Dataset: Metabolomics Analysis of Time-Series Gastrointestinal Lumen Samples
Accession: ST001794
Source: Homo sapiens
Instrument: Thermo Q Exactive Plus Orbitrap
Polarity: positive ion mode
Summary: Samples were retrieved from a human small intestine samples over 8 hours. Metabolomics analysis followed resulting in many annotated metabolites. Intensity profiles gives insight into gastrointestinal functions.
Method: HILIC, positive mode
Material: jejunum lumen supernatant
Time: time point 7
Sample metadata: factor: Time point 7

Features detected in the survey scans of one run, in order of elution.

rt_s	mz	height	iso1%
297	471.2825	4.4e5	-
297	506.3309	2.0e5	-
297	74.0966	1.6e6	-
297	430.2964	6.9e5	-
297	257.1139	2.6e5	-
297	244.1915	2.1e5	-
298	197.0813	2.5e5	-
299	448.3071	1.2e6	32
299	169.1016	1.9e5	-
299	91.0544	1.5e6	-
299	112.8290	9.4e5	-
299	119.0858	7.2e5	-
299	112.8315	6.4e5	-
299	129.0701	3.8e5	-
299	432.4770	3.7e5	-
299	117.0701	2.5e5	-
299	432.1538	2.4e5	-
299	181.0533	2.3e5	-
299	157.1016	2.2e5	-
300	92.0371	4.7e5	-
300	143.0859	2.2e5	-
300	131.0858	3.4e5	-
300	159.1172	3.0e5	-
300	141.0702	2.5e5	-
301	286.2021	7.9e5	-
301	79.0544	2.6e5	-
302	60.0447	1.3e6	-
302	118.1229	5.9e5	-
302	210.0614	5.1e5	-
302	214.0301	5.1e5	-
302	116.1437	4.1e5	-
302	488.2784	3.8e5	13
303	481.3648	4.9e5	32
303	431.3852	3.2e5	-
303	139.0869	2.6e5	-
303	230.1408	2.4e5	-
303	554.2245	2.1e5	-
304	163.1332	1.1e6	-
304	276.1085	9.4e5	16
304	540.2450	4.8e5	30
304	214.0711	2.4e5	-
304	125.1076	2.0e5	-
304	102.1280	2.3e6	-
304	304.1399	6.2e5	-
304	383.4006	2.5e5	-
305	74.0966	1.7e6	-
305	310.2022	9.6e5	27
305	134.0815	3.0e5	-
305	217.0152	2.3e5	-
305	499.3863	2.2e5	-
305	203.1394	1.9e5	-
305	77.0388	1.7e6	9
305	289.0476	9.0e5	-
305	214.1488	6.4e5	-
305	291.0458	4.1e5	-
306	228.1228	6.1e5	-
306	111.0556	1.9e5	-
306	172.1197	1.2e6	-
306	214.1445	5.3e5	-
307	231.1416	7.3e5	-
307	138.0917	3.9e5	-
307	214.1092	2.6e5	-
307	113.7310	2.4e5	-
307	113.0348	2.2e5	-
307	118.0823	1.8e6	-
307	210.0767	1.6e6	-
307	175.1386	8.9e5	-
307	136.0485	5.0e5	-
307	116.0790	4.0e5	-
307	294.0647	3.9e5	-
307	72.0810	2.5e5	-
307	60.0811	2.4e5	-
307	304.1790	2.4e5	-
308	292.0665	8.2e5	-
308	446.1781	5.1e5	-
308	449.1967	3.6e5	-
308	139.0673	3.3e5	-
308	386.2911	2.8e5	-
308	295.0855	2.5e5	-
308	171.0656	1.3e6	7
308	350.1455	1.3e6	18
308	268.1048	2.4e5	-
308	142.0042	2.3e5	-
309	214.1023	1.1e6	-
309	355.1009	8.1e5	-
309	300.1562	3.7e5	-
309	84.0639	3.5e5	-
309	103.1313	2.5e5	-
309	378.1768	9.3e5	17
309	119.0688	3.5e5	-
309	343.2966	3.0e5	-
309	333.1191	2.2e5	-
310	101.0793	6.1e5	-
310	621.4235	4.8e5	38
310	92.0371	4.1e5	-
310	624.4428	3.7e5	-
310	214.0299	3.4e5	-
310	476.2138	5.5e5	20
310	330.2283	4.3e5	16
310	530.3468	4.0e5	30
310	481.1691	2.2e5	-
310	168.1235	2.0e5	-
310	508.3631	1.9e6	31
310	525.3912	1.5e6	25
310	472.3434	7.6e5	33
310	490.3540	6.6e5	28
310	114.0916	3.2e5	-
311	553.4227	2.4e6	37
311	128.0821	9.2e5	-
311	566.4207	3.9e5	34
312	271.1660	2.1e5	-
312	88.1124	1.6e6	-
312	60.0447	1.3e6	7
312	551.4070	4.5e5	36
312	203.1394	2.8e5	-
312	400.2703	2.6e5	-
312	244.1915	1.9e5	-
312	515.3165	7.8e5	31
312	392.1925	5.8e5	22
312	364.1612	5.0e5	16
312	167.0708	3.7e5	-
313	520.2719	7.4e5	28
313	543.3476	4.6e5	36
313	99.0919	2.4e5	-
314	100.1123	8.2e5	-
314	392.2556	7.2e5	25
314	493.3650	7.0e5	31
314	465.3336	6.3e5	34
314	699.2864	3.2e5	50
314	124.0761	3.1e5	-
314	89.0422	3.9e5	-
314	144.1388	3.2e5	-
315	84.0810	1.0e6	-
315	497.3867	2.0e5	-
315	102.1280	2.3e6	-
315	508.3767	7.8e5	30
315	505.2669	4.2e5	26
316	165.0916	3.5e5	-
316	113.1076	1.9e5	-
316	429.3738	1.9e5	-
317	114.0665	2.0e6	-
318	316.2856	6.6e5	19
318	214.1058	5.3e5	-
318	103.9558	4.3e5	-
318	214.0711	3.0e5	-
318	104.1072	1.8e6	-
318	146.9807	1.4e6	-
318	318.3012	3.2e5	29
318	339.3462	2.0e5	-
318	346.1506	1.9e5	-
318	86.0966	1.3e6	-
318	214.0361	5.0e5	-
319	84.0810	1.0e6	-
319	717.5923	6.6e5	47
319	203.1395	4.2e5	-
319	358.2598	1.9e5	-
319	102.1280	2.2e6	-
319	88.1123	2.0e6	-
319	74.0966	1.6e6	-
319	104.1256	2.4e5	-
320	258.1093	2.2e6	15
320	108.1323	1.9e6	-
320	146.9807	1.4e6	7
320	545.3630	4.2e5	-
321	112.1575	8.7e5	-
321	114.1607	3.9e5	-
321	394.2444	2.7e5	-
321	586.2511	2.1e5	-
321	529.2956	3.7e5	-
321	461.3749	3.5e5	-
321	60.0811	3.1e5	-
321	104.4003	2.4e5	-
321	517.3318	2.2e5	-
322	114.0916	3.9e5	-
322	103.8146	3.1e5	-
322	438.2990	4.1e5	-
322	214.1126	2.0e5	-
323	496.3840	1.4e6	-
323	431.3853	4.7e5	-
323	214.0683	1.9e5	-
323	214.1441	3.5e5	-
324	514.3208	1.2e6	24
324	478.2996	6.8e5	33
324	531.3476	6.6e5	33
324	496.3103	4.6e5	18
324	536.3029	3.1e5	-
324	559.3786	2.9e5	-
324	116.1072	2.0e5	-
324	77.0387	1.9e6	-
324	214.1023	1.1e6	-
324	243.1346	8.8e5	15
324	214.1464	7.6e5	-
324	472.3046	7.5e5	33
324	160.0232	4.5e5	-
324	425.2289	3.0e5	-
324	288.1926	2.8e5	-
324	74.0966	1.6e6	8
324	509.3595	5.0e5	25
324	434.2034	2.3e5	-
324	302.1971	1.9e5	-
